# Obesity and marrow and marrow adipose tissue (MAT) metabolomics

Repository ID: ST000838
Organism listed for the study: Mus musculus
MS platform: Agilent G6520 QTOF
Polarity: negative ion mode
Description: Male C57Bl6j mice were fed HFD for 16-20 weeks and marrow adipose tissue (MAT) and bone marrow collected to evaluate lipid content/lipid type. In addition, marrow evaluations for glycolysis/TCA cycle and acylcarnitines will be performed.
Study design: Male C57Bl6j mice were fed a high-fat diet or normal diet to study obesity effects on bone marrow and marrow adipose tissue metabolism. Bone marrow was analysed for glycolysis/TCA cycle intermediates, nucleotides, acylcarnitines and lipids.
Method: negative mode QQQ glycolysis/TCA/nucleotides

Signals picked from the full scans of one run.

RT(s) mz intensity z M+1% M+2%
865 415.181 8.6e2 - - -
866 317.098 1.1e3 - - -
866 445.238 1.1e3 - - -
867 260.921 9.3e2 - - -
867 475.279 7.7e2 - - -
868 517.281 1.7e3 - - -
868 356.998 1.2e3 - - -
868 544.299 8.1e2 - - -
869 317.093 1.1e3 - - -
869 214.918 9.8e2 - - -
869 270.935 9.5e2 - - -
870 389.125 1.1e3 - - -
870 460.235 1.1e3 - - -
870 516.285 1.0e3 - - -
870 543.293 9.2e2 - - -
870 532.312 8.7e2 - - -
871 661.375 1.1e3 - - -
871 289.096 9.0e2 - - -
871 358.160 8.1e2 - - -
872 134.892 1.1e3 - - -
872 380.909 8.5e2 - - -
872 435.285 7.9e2 - - -
873 445.245 9.6e2 - - -
873 421.227 8.7e2 - - -
873 169.835 8.2e2 - - -
873 263.059 7.6e2 - - -
874 260.918 8.1e2 - - -
875 329.098 1.2e3 - - -
875 434.297 9.3e2 - - -
875 514.290 8.6e2 - - -
876 458.228 1.1e3 - - -
876 447.265 1.0e3 - - -
876 275.110 9.0e2 - - -
876 214.915 8.8e2 - - -
877 276.053 1.3e3 - - -
877 491.269 1.1e3 - - -
877 285.102 9.3e2 - - -
877 391.118 7.6e2 - - -
878 530.317 1.5e3 - - -
878 765.341 8.5e2 - - -
879 528.300 8.1e2 - - -
879 390.134 7.9e2 - - -
879 546.308 7.8e2 - - -
880 473.266 1.3e3 - - -
880 270.938 1.1e3 - - -
880 637.350 1.1e3 - - -
881 288.069 1.3e3 - - -
881 416.272 1.2e3 - - -
882 233.047 1.3e3 - - -
883 699.358 9.6e2 - - -
883 390.128 8.7e2 - - -
884 490.282 1.4e3 - - -
884 419.214 1.2e3 - - -
884 434.301 9.3e2 - - -
884 605.347 8.9e2 - - -
884 586.343 7.9e2 - - -
885 270.900 1.2e3 - - -
885 519.275 9.2e2 - - -
885 418.236 8.4e2 - - -
885 477.267 7.6e2 - - -
886 671.343 9.4e2 1 60 -
887 259.924 1.7e3 - - -
887 329.926 9.8e2 - - -
887 263.057 8.2e2 - - -
888 299.822 1.6e3 - - -
888 235.925 9.8e2 - - -
888 275.106 8.0e2 - - -
889 431.178 7.7e2 - - -
890 446.242 1.1e3 - - -
890 372.139 8.2e2 - - -
891 317.098 1.3e3 - - -
891 445.245 9.3e2 - - -
891 367.065 9.3e2 - - -
891 544.305 8.2e2 - - -
891 331.924 8.2e2 - - -
892 219.849 1.2e3 - - -
892 177.041 1.1e3 - - -
893 341.035 1.4e3 - - -
893 442.870 1.0e3 - - -
893 543.295 9.5e2 - - -
893 579.333 9.0e2 - - -
894 447.270 1.0e3 - - -
895 474.252 1.1e3 - - -
895 471.260 1.0e3 - - -
895 431.187 8.5e2 - - -
895 622.327 7.5e2 - - -
896 330.978 1.2e3 - - -
896 434.298 1.0e3 - - -
897 490.286 1.7e3 - - -
897 328.960 9.3e2 - - -
897 415.178 8.2e2 - - -
897 367.071 7.7e2 - - -
898 348.876 1.2e3 - - -
898 432.266 8.0e2 - - -
898 346.100 7.9e2 - - -
899 415.185 8.6e2 - - -
899 401.200 7.9e2 - - -
900 316.066 1.5e3 - - -
900 260.921 9.1e2 - - -
901 445.239 1.1e3 - - -
